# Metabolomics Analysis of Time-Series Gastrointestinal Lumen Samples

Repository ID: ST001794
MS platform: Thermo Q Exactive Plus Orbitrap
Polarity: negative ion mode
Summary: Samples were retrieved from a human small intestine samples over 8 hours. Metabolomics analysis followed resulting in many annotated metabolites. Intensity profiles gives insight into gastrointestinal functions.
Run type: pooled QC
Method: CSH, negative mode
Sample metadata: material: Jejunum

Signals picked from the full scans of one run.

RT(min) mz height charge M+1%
12.56 373.2780 1.5e5 - -
12.56 135.0436 1.4e5 - -
12.56 320.9702 1.3e5 - -
12.57 211.2263 1.8e5 - -
12.57 472.9558 1.5e5 - -
12.58 212.0960 2.2e5 - -
12.58 547.4207 1.6e5 - -
12.59 287.9683 2.4e5 - -
12.59 201.0243 1.4e5 - -
12.59 309.1702 1.3e5 - -
12.60 239.0949 1.0e6 - -
12.60 284.2668 8.1e5 - -
12.60 159.1013 4.9e5 - -
12.60 225.1097 4.4e5 - -
12.60 143.0698 2.3e5 - -
12.60 282.9749 1.9e5 - -
12.60 241.1056 1.7e5 - -
12.60 349.0401 1.4e5 - -
12.60 461.3656 1.3e5 - -
12.61 199.0441 1.4e5 - -
12.61 388.2696 1.4e5 - -
12.62 136.9897 2.7e5 - -
12.62 364.9777 2.5e5 - -
12.62 212.0147 1.1e6 - -
12.62 465.3243 2.0e5 - -
12.62 240.0983 1.4e5 - -
12.63 307.1132 1.4e5 - -
12.63 203.0314 1.4e5 - -
12.63 273.1814 1.2e5 - -
12.64 118.0283 3.0e5 - -
12.64 198.9744 2.2e5 - -
12.64 419.2383 1.7e5 - -
12.64 370.0325 1.5e5 - -
12.65 322.0213 4.3e5 - -
12.65 348.9651 3.9e5 - -
12.65 369.9962 2.1e5 - -
12.65 138.0181 1.6e5 - -
12.65 213.1354 1.4e5 - -
12.66 137.0342 1.3e5 - -
12.66 227.0888 1.1e5 - -
12.66 334.9496 2.3e5 - -
12.66 240.9776 1.8e5 - -
12.66 245.9828 1.6e5 - -
12.67 213.9251 6.9e5 - -
12.67 226.0896 5.8e5 - -
12.67 266.9624 2.4e5 - -
12.67 285.9991 2.0e5 - -
12.67 286.0354 2.0e5 - -
12.67 492.3609 1.8e5 - -
12.67 198.0467 1.6e5 - -
12.67 187.1327 1.5e5 - -
12.68 294.9861 5.6e5 - -
12.68 145.0856 4.5e5 - -
12.68 173.1169 4.5e5 - -
12.68 215.0036 3.7e5 - -
12.68 379.2674 3.1e5 - -
12.68 220.0193 2.4e5 - -
12.68 185.0458 2.1e5 - -
12.68 137.0260 2.1e5 - -
12.68 329.0392 1.5e5 - -
12.68 341.1265 1.3e5 - -
12.68 189.1122 1.3e5 - -
12.68 498.9555 1.2e5 - -
12.68 191.9825 1.2e5 - -
12.69 240.1051 2.3e5 - -
12.69 134.0457 2.1e5 - -
12.69 273.9780 2.0e5 - -
12.69 183.0318 1.8e5 - -
12.69 266.0459 1.4e5 - -
12.69 258.0791 1.4e5 - -
12.69 146.9815 1.4e5 - -
12.70 508.9844 8.0e5 - -
12.70 230.0481 7.8e5 - -
12.70 426.9812 7.3e5 - -
12.70 344.9783 6.4e5 - -
12.70 142.9947 4.7e5 - -
12.70 155.0004 4.5e5 - -
12.70 171.0261 3.4e5 - -
12.70 272.0952 3.1e5 - -
12.70 430.9680 2.9e5 - -
12.70 389.0049 2.9e5 - -
12.70 512.9708 2.8e5 - -
12.70 254.9603 2.8e5 - -
12.70 170.0058 2.7e5 - -
12.70 297.9969 2.2e5 - -
12.70 482.9833 1.9e5 - -
12.70 576.9717 1.9e5 - -
12.70 125.0416 1.6e5 - -
12.70 298.1292 1.1e6 1 8
12.70 317.9756 1.0e6 - -
12.70 346.0656 9.8e5 - -
12.70 590.9874 9.1e5 - -
12.70 403.0199 6.6e5 - -
12.70 312.0127 6.3e5 - -
12.70 176.9589 6.1e5 - -
12.70 321.0170 5.8e5 - -
12.70 526.9866 5.0e5 - -
12.70 444.9837 4.9e5 - -
12.70 154.9947 4.6e5 - -
12.70 428.0684 4.6e5 - -
